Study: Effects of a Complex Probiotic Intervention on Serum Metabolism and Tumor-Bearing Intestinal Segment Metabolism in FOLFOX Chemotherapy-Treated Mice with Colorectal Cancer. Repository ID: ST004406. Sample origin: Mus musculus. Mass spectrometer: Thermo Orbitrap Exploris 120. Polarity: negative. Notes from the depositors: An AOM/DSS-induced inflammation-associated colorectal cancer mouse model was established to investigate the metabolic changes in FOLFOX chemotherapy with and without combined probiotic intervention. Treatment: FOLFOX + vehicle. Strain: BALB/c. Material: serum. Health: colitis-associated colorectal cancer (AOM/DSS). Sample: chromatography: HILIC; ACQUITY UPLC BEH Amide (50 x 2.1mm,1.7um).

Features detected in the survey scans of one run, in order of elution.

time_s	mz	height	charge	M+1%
50	386.080	2.6e5	-	-
50	171.052	2.3e5	-	-
50	187.959	2.2e5	-	-
50	93.034	1.4e5	-	-
50	417.139	1.2e5	-	-
50	297.169	1.1e5	-	-
50	132.867	1.1e5	-	-
50	595.491	1.0e5	-	-
51	369.227	1.9e6	1	20
51	169.011	1.5e6	-	-
51	339.253	1.2e6	-	-
51	87.045	6.7e5	-	-
51	321.136	6.7e5	-	-
51	359.188	6.4e5	-	-
51	195.087	5.5e5	-	-
51	135.066	4.6e5	-	-
51	112.015	4.5e5	-	-
51	143.071	3.6e5	-	-
51	365.088	3.4e5	-	-
51	375.180	3.0e5	-	-
51	432.223	2.9e5	-	-
51	261.024	2.7e5	-	-
51	309.170	2.5e5	-	-
51	517.388	2.0e5	-	-
51	970.536	1.7e5	-	-
51	430.207	1.6e5	-	-
51	491.372	1.6e5	-	-
51	117.928	1.6e5	-	-
51	354.235	1.5e5	-	-
51	493.388	1.5e5	-	-
51	253.055	1.3e5	-	-
51	335.652	1.1e5	-	-
51	212.980	1.4e6	-	-
51	331.190	1.1e6	-	-
51	170.996	1.1e6	-	-
51	146.965	1.0e6	-	-
51	367.211	8.7e5	1	21
51	255.046	7.9e5	-	-
51	171.986	7.3e5	-	-
51	278.051	6.8e5	-	-
